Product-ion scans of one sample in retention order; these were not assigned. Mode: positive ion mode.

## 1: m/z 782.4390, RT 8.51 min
103.076 999
225.043 281
147.101 222
147.047 107
89.060 101
91.058 77
237.079 62
309.278 59
133.086 52
226.043 51
227.021 50
104.079 48
782.439 45
87.045 42

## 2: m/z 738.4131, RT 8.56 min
103.076 999
225.043 256
147.101 240
147.047 120
237.079 81
89.060 73
91.058 59
104.079 57
226.043 52
738.412 49
227.022 48
133.086 44
115.075 40
255.089 40

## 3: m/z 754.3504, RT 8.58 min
355.069 999
285.009 484
103.076 483
91.058 409
356.070 360
309.278 207
373.080 144
147.101 140
357.067 133
286.009 119
89.060 97
268.978 92
303.020 67
133.086 62

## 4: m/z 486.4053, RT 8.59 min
486.405 999
75.100 312
100.076 187
307.263 50
103.076 43
413.316 34
149.073 29
175.050 22
83.087 16
81.071 16
147.049 15
95.086 15
414.326 13
369.333 11

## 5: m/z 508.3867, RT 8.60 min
508.387 999
435.298 178
436.301 56
103.076 39
89.060 15
297.280 9
225.046 8
281.252 7
147.049 7
133.088 7
437.312 6

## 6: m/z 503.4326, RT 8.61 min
486.405 999
487.408 431
75.100 122
103.076 110
100.076 73
488.410 52
405.310 51
149.071 36
387.299 35

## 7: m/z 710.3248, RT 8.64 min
355.069 999
103.076 529
309.278 527
285.009 524
91.058 496
356.070 381
373.080 140
286.010 134
147.101 130
357.068 127
310.282 111
89.060 103
268.978 103
303.020 81

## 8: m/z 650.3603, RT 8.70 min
103.076 999
147.101 249
225.043 192
309.278 121
237.079 116
91.058 83
89.060 63
207.087 61
104.079 57
310.282 50
147.047 47
281.105 45
255.089 42
181.071 39

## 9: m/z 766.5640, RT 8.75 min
103.076 999
147.101 286
89.060 106
133.086 60
117.091 56
104.079 55
87.045 42
147.047 32
95.016 32

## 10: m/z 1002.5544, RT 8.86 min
103.076 999
147.101 201
299.061 122
89.060 65
147.047 57
237.079 49
155.070 46
104.079 43
225.043 41
95.016 40
181.071 39
167.055 38
447.348 32

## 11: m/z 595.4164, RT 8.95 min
315.178 999
316.181 170
595.418 160
103.076 82

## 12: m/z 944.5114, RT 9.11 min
103.076 999
147.101 227
299.061 199
167.055 176
89.060 126
147.047 87
133.086 65
225.043 57
149.045 57
300.062 53
104.079 50
87.045 46
115.075 46
117.091 45

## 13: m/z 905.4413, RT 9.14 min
905.440 999
103.076 957
270.315 201
147.101 182
89.060 127
133.086 79
147.047 73
95.016 70
104.079 61
623.362 49
91.058 42
87.045 39
167.055 34
271.318 34

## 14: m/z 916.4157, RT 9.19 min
103.076 999
359.028 979
429.088 415
91.058 380
360.028 306
147.101 208
430.089 204
167.055 203
89.060 131
361.026 98
342.996 91
133.086 84
270.315 77
225.043 76

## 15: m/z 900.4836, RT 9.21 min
103.076 999
147.101 240
299.061 197
167.055 150
89.060 113
147.047 74
255.232 68
133.086 65
171.138 60
104.079 56
95.016 54
225.043 53
300.062 52
91.058 50

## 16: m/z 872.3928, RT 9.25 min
359.028 999
103.076 994
429.088 460
91.058 371
360.028 354
147.101 225
167.055 221
430.089 195
89.060 162
361.026 113
133.086 105
225.043 86
342.996 85
149.045 72

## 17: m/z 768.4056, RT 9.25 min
103.076 999
147.101 239
299.061 126
167.055 117
147.047 86
237.079 73
104.079 51
225.043 49
89.060 49
149.045 44
311.097 44
191.073 35
300.062 34
207.087 33

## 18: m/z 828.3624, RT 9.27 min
359.028 999
103.076 893
429.088 495
91.058 396
360.028 313
147.101 222
167.055 214
430.089 213
89.060 122
361.026 104
133.086 82
342.996 81
431.086 81
149.045 71

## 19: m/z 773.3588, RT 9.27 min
773.360 999
103.076 774
147.101 151
89.060 96
147.047 82
95.016 63
133.086 63
491.282 62
104.079 49
91.058 48
87.044 32
225.043 30
184.073 28
299.062 27

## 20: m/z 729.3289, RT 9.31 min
729.333 999
103.076 487
147.101 99
89.060 78
447.256 76
147.047 45
95.016 45
133.086 42
91.058 33
104.079 32
87.045 24
225.043 23
299.060 20
167.055 19

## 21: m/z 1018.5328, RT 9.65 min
103.076 999
147.101 249
239.095 185
89.060 121
299.061 109
147.047 96
167.055 94
133.086 69
87.045 61
91.058 57
95.016 57
115.076 47
104.079 45
225.042 43

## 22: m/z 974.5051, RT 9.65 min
103.076 999
147.102 248
239.095 182
299.061 109
89.060 94
147.047 94
167.055 80
91.058 61
104.079 51
225.043 46
87.045 46
133.086 45
95.016 43
191.073 42

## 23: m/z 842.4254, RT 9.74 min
103.076 999
147.101 244
239.095 138
299.061 103
147.047 98
167.055 65
237.079 63
89.060 56
91.058 50
95.016 46
104.079 46
225.043 45
191.073 41
311.097 34

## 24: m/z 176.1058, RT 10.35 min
135.079 999
176.106 761
134.071 583
82.053 442
95.061 275
94.053 166
136.085 116
161.082 115
108.068 109
93.045 92
120.056 79
153.089 69
136.074 55
122.071 54

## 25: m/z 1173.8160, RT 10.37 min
1173.820 999
103.076 487
147.101 85
89.060 73
255.231 59
269.248 57
95.017 37
147.048 32
117.091 19
299.064 18
91.058 17
225.044 16
104.079 15

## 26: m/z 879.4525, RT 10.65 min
103.076 999
147.101 219
89.060 106
147.047 72
225.046 70
95.016 70
91.058 67
299.061 61
309.279 53
104.079 50
200.237 50
255.231 49
447.347 46
133.087 44

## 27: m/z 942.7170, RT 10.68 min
309.278 999
103.076 420
310.282 228
89.060 95
147.101 68
291.232 65
270.315 62
133.088 53
247.206 48
942.716 48
121.066 42
85.102 42
81.070 39
87.045 38

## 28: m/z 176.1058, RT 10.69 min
135.079 999
176.106 737
134.071 564
82.053 464
95.061 296
94.053 170
161.082 126
136.086 123
108.068 114
120.056 91
93.045 90
153.089 67
136.074 62
122.071 60

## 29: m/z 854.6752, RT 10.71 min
309.278 999
103.076 274
310.282 209
89.060 60
147.103 54
291.232 50
247.205 49
854.672 38
95.086 36
133.086 35

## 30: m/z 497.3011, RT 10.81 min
226.951 999
90.977 986
158.964 839
497.303 334

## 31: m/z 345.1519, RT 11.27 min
345.151 999
155.072 111
114.092 56
158.119 54
226.896 44
113.965 41
173.083 40
312.039 32
312.257 29
136.026 26
78.977 23

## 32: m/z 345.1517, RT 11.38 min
345.152 999
155.072 118
264.876 46
208.886 33
107.940 30
114.092 27
91.002 25

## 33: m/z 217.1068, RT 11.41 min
155.073 999
173.083 837
217.110 687
111.046 550
129.056 217
83.051 155
194.947 135
101.061 116
89.061 106
156.076 104
155.977 84
199.100 83
174.084 78
127.077 48

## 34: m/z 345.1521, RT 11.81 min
345.152 999
322.867 114
155.072 61
294.871 61
173.083 36
75.951 27

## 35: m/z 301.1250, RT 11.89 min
301.125 999
158.120 224
114.093 190
224.900 94
251.888 79
254.851 62
256.857 49
84.961 47
201.127 46

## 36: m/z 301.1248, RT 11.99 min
301.126 999
158.120 235
251.889 159
114.093 148
256.857 46
267.902 46
224.900 44
206.890 41
158.108 38
216.837 37
84.961 34

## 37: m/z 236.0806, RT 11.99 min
213.922 999
201.922 235
203.938 214
183.912 196
169.933 189
231.933 181
236.080 105
219.933 84
214.923 82
155.070 66
185.928 63
173.083 46
163.030 32
214.088 31

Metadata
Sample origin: Homo sapiens
Instrument: Q Exactive
Preparation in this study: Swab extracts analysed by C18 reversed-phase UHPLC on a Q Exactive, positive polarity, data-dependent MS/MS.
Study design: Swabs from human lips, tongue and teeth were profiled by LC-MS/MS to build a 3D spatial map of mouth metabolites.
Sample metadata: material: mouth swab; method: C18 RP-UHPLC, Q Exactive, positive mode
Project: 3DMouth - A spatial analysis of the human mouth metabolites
